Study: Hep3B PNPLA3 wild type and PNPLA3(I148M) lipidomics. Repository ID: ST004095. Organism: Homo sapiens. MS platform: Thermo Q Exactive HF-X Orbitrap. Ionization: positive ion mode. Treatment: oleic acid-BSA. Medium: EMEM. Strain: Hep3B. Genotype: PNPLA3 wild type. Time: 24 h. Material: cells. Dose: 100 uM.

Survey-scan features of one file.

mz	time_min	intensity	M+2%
893.8022	20.51	1.8e6	-
1776.5226	20.51	1.7e6	-
1835.6002	20.53	4.2e6	-
551.5029	20.53	4.1e6	-
955.7768	20.53	3.6e6	-
947.7451	20.53	2.4e6	-
482.4049	20.53	1.5e6	-
719.6482	20.53	1.2e6	-
985.8811	20.55	3.2e6	-
683.6564	20.55	1.6e6	-
384.3255	20.55	1.0e6	-
1861.6164	20.56	6.4e6	-
1875.6302	20.56	2.5e6	-
1885.6135	20.56	1.6e6	-
992.8598	20.56	1.4e6	-
244.9583	20.56	1.3e6	-
999.7778	20.58	5.6e6	33
1849.6152	20.58	5.1e6	71
657.5925	20.58	3.6e6	-
1020.8933	20.58	3.0e6	-
718.6452	20.58	2.6e6	-
1019.8765	20.58	2.1e6	-
244.7074	20.58	1.9e6	-
1887.6301	20.59	6.9e6	87
682.6534	20.59	6.9e6	-
665.5974	20.59	4.4e6	-
667.6121	20.59	3.9e6	-
935.8035	20.59	3.3e6	-
1919.6100	20.59	1.7e6	-
717.6134	20.59	1.1e6	-
973.7615	20.60	4.3e6	29
881.7562	20.60	4.1e6	-
961.4856	20.60	2.1e6	-
993.8602	20.60	2.1e6	-
700.6059	20.60	1.8e6	-
313.3208	20.60	1.7e6	-
714.6174	20.64	7.0e6	-
1863.6245	20.64	6.1e6	66
966.8471	20.64	5.6e6	-
923.7440	20.65	5.5e6	-
944.8591	20.65	4.7e6	-
1794.5623	20.67	5.3e6	-
225.8277	20.67	2.0e6	-
911.8188	20.68	6.9e6	-
225.7064	20.68	5.3e6	-
885.7901	20.68	5.1e6	-
896.9189	20.68	2.2e6	-
903.3307	20.70	6.7e6	-
225.6996	20.70	5.0e6	-
1785.5841	20.70	4.4e6	-
225.9506	20.70	3.4e6	-
225.9568	20.70	3.3e6	-
302.7906	20.70	2.8e6	-
870.2487	20.74	5.5e6	-
885.4573	20.74	5.4e6	-
219.2020	20.74	4.2e6	-
932.8275	20.74	3.8e6	-
219.1961	20.76	3.4e6	-
219.4471	20.76	2.8e6	-
214.4220	20.77	6.9e6	-
843.5751	20.77	4.9e6	-
1741.5302	20.77	4.1e6	-
933.8311	20.77	3.9e6	-
549.4873	20.80	5.8e6	-
575.5029	20.80	5.1e6	-
829.7237	20.82	5.8e6	-
1723.5682	20.82	5.2e6	71
992.8639	20.82	4.4e6	-
523.4713	20.82	4.3e6	-
232.2097	20.82	1.1e6	-
601.5189	20.83	5.7e6	-
1697.5519	20.83	5.3e6	66
606.5528	20.83	4.9e6	-
1841.6361	20.83	4.9e6	-
959.8484	20.83	3.8e6	-
580.5371	20.83	3.0e6	-
923.7453	20.83	2.8e6	-
963.9062	20.83	1.8e6	-
225.9513	20.83	1.4e6	-
1804.6247	20.86	2.7e6	-
683.6571	20.86	1.6e6	-
704.6299	20.86	1.2e6	-
1839.6340	20.88	5.2e6	-
665.6547	20.88	4.2e6	-
666.6005	20.88	2.1e6	-
975.7757	20.88	1.7e6	-
938.8226	20.88	1.6e6	-
482.4045	20.88	1.4e6	-
681.5809	20.89	4.5e6	-
1865.6460	20.89	3.6e6	-
1918.6809	20.89	3.0e6	-
655.5652	20.89	2.9e6	-
1037.8933	20.89	2.9e6	-
1001.7921	20.89	2.6e6	-
949.7594	20.89	2.5e6	-
911.8042	20.89	2.3e6	-
933.7868	20.90	7.3e6	-
1879.6632	20.90	5.8e6	98
937.7615	20.90	4.2e6	-
1891.6619	20.90	3.0e6	-
